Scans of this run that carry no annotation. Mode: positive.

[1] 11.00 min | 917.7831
strong (>30%): 226.9496 319.2188 362.9327 603.5306 639.4855 915.7599 917.7812
medium (5-30%): 321.2320 640.5085 913.7546

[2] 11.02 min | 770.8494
strong (>30%): 226.9493
medium (5-30%): 158.9588 227.9525 294.9450 362.9167 430.9086
weak (<5%): 294.9209

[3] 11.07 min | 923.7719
strong (>30%): 921.7581 923.7715
medium (5-30%): 319.2231 320.2325 321.2391 603.5341 639.4904 640.4954 641.5118 642.5121

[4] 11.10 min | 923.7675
strong (>30%): 921.7524 923.7667
medium (5-30%): 319.2195 320.2273 321.2319 639.4957 640.4934 641.4677 641.5112 642.5264

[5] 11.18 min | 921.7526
strong (>30%): 319.2239 921.7515
medium (5-30%): 226.9511 320.2255 321.2362 639.4976 640.4903 641.5117 642.5201
weak (<5%): 641.4305

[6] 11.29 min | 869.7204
strong (>30%): 869.7223
medium (5-30%): 226.9494 319.2190 320.2231 321.2342 613.4780 614.4896 615.4907
weak (<5%): 291.1852 293.2074

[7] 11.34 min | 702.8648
strong (>30%): 226.9509
medium (5-30%): 158.9622 294.9450 362.9257
weak (<5%): 227.9525 228.9572

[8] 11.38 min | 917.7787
strong (>30%): 226.9498 319.2210 639.4927 917.7791
medium (5-30%): 158.9662 321.2348 625.5133 639.3812 640.5164 915.7674

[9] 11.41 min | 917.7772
strong (>30%): 158.9674 226.9534 319.2248 639.4551 639.4965 917.7786
medium (5-30%): 319.1839 320.2298 640.4991 915.7706

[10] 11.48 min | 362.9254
strong (>30%): 158.9631
medium (5-30%): 159.9536 162.0357 226.9546 361.1419

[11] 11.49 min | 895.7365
strong (>30%): 895.7395
medium (5-30%): 226.9496 319.2190 320.2252 613.4824 639.4968 640.4960
weak (<5%): 321.2370 615.5005 641.5137

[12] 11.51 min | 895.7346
strong (>30%): 895.7383
medium (5-30%): 226.9512 319.2223 321.2370 613.4837 614.4781 639.4906
weak (<5%): 320.2237 640.4872 641.5132

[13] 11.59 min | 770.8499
strong (>30%): 226.9491
medium (5-30%): 158.9656 227.9509 362.9275 430.9179
weak (<5%): 294.9163 294.9456

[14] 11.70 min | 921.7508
strong (>30%): 319.2227 639.5023 921.7534
medium (5-30%): 226.9481 320.2364 362.9271 430.9134 640.5057 641.5118
weak (<5%): 447.8810

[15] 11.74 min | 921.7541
strong (>30%): 319.2227 921.7523
medium (5-30%): 226.9518 294.9394 320.2251 362.9131 639.4951 640.4848 641.5090 642.5255

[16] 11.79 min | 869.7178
strong (>30%): 226.9511 319.2292 869.7253
medium (5-30%): 158.9622 291.1924 362.9229 430.9131 613.4695 614.4720 615.4982

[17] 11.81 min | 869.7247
strong (>30%): 226.9523 319.2205 869.7221
medium (5-30%): 158.9625 291.1714 294.9273 430.8914 613.4484 614.4826 615.4951

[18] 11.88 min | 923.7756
strong (>30%): 226.9528 319.2255 641.5182 921.7550 923.7649
medium (5-30%): 158.9632 320.2242 362.9196 639.4901 642.5192

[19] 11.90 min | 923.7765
strong (>30%): 226.9535 641.5083 921.7546
medium (5-30%): 158.9682 243.9443 319.2244 362.9296 447.9025 639.4922 642.5157

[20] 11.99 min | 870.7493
strong (>30%): 226.9528
medium (5-30%): 158.9668 294.9366 319.2202 321.2375 362.8857 362.9304 430.9144 613.4808 615.4940

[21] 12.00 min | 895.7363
strong (>30%): 226.9476 319.2248 895.7314
medium (5-30%): 158.9676 352.8893 613.4865 616.4904 639.4710 641.5106 642.5082

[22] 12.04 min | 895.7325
strong (>30%): 226.9508 895.7271
medium (5-30%): 158.9644 216.9088 317.2064 319.2184 362.9190 420.8718 615.4858 641.5032

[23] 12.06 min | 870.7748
strong (>30%): 226.9493
medium (5-30%): 158.9639 294.9375 319.2271 352.8751 362.8815 362.9243 430.9035 615.4951 616.4940

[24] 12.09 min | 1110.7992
strong (>30%): 226.9506 362.9270 430.9129
medium (5-30%): 158.9555 294.9060 498.9008 566.8906 568.8784 634.8727 770.8691

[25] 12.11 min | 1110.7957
strong (>30%): 226.9491 362.9258 430.9107 498.8976
medium (5-30%): 158.9641 294.9136 294.9381 566.8723 634.8742 702.8392

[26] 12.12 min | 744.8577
strong (>30%): 200.9517 226.9517 336.9222
medium (5-30%): 135.0028 158.9655 184.0739 200.9123 268.9374 270.9791 362.9281

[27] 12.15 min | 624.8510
strong (>30%): 622.0255
medium (5-30%): 158.9619 200.9492 216.9250 218.9184 226.9496 477.9846 540.0083 621.9378 623.0404

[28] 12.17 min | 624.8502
strong (>30%): 226.9489 622.0296
medium (5-30%): 158.9609 200.9533 216.9183 218.9168 309.9261 455.9764 539.9986 623.0341

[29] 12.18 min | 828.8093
strong (>30%): 226.9498
medium (5-30%): 158.9557 200.9475 216.9237 294.9345 336.9358 352.8926 362.9068 420.8746 430.9204

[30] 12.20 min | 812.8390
strong (>30%): 184.0669 200.9512 226.9501 336.9244
medium (5-30%): 146.9802 158.9641 404.9146 446.9093 472.9034 526.2453

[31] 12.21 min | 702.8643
strong (>30%): 226.9499
medium (5-30%): 158.9618 362.9232
weak (<5%): 227.9517 294.9366 430.9113

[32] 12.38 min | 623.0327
strong (>30%): 475.9909 477.9928 540.0032 623.0353
medium (5-30%): 331.9566 393.9691 413.9787 415.9745 455.9831 558.0195

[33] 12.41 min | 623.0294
strong (>30%): 393.9716 455.9865 477.9888 540.0047 558.0130 623.0330
medium (5-30%): 331.9576 413.9763 475.9982 541.0151

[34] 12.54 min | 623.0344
strong (>30%): 477.9895 540.0081 558.0128 623.0334
medium (5-30%): 331.9510 393.9714 413.9741 415.9730 455.9890 475.9925

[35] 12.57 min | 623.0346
strong (>30%): 477.9902 540.0062 558.0173 623.0331
medium (5-30%): 393.9714 413.9804 415.9732 455.9880 475.9927 541.0090

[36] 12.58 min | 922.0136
strong (>30%): 301.1410 369.8356 491.7246 622.0282 705.9753 711.2074 720.0232 731.7770 745.4152 843.0271

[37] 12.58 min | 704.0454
strong (>30%): 644.0109 645.0089
medium (5-30%): 184.0780 214.9218 248.9072 318.8901 622.0377 643.8225 644.9185 685.1577

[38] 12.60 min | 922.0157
strong (>30%): 922.0103
medium (5-30%): 254.9093 301.1191 301.1456 622.0312 623.0499 679.9889 736.8106 739.0303
weak (<5%): 292.9800

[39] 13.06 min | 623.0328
strong (>30%): 477.9882 540.0057 558.0144 623.0330
medium (5-30%): 393.9691 413.9773 415.9732 455.9857 475.9894 541.0103

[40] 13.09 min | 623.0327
strong (>30%): 477.9890 540.0056 558.0156 623.0320
medium (5-30%): 331.9538 393.9688 413.9768 415.9703 455.9879 475.9946

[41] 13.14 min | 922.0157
strong (>30%): 922.0167
medium (5-30%): 622.0308
weak (<5%): 185.9491 301.1476 433.9474 677.9830 733.4171 790.0162

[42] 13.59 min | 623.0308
strong (>30%): 477.9892 540.0049 558.0180 623.0308
medium (5-30%): 393.9700 413.9764 415.9725 455.9871 475.9951 541.0087

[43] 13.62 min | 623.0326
strong (>30%): 477.9907 540.0067 558.0173 623.0301
medium (5-30%): 331.9538 393.9690 413.9749 455.9868 475.9939 541.0081

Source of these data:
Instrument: maXis
Run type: blank
Method: positive mode LC-MS/MS, maXis
Title: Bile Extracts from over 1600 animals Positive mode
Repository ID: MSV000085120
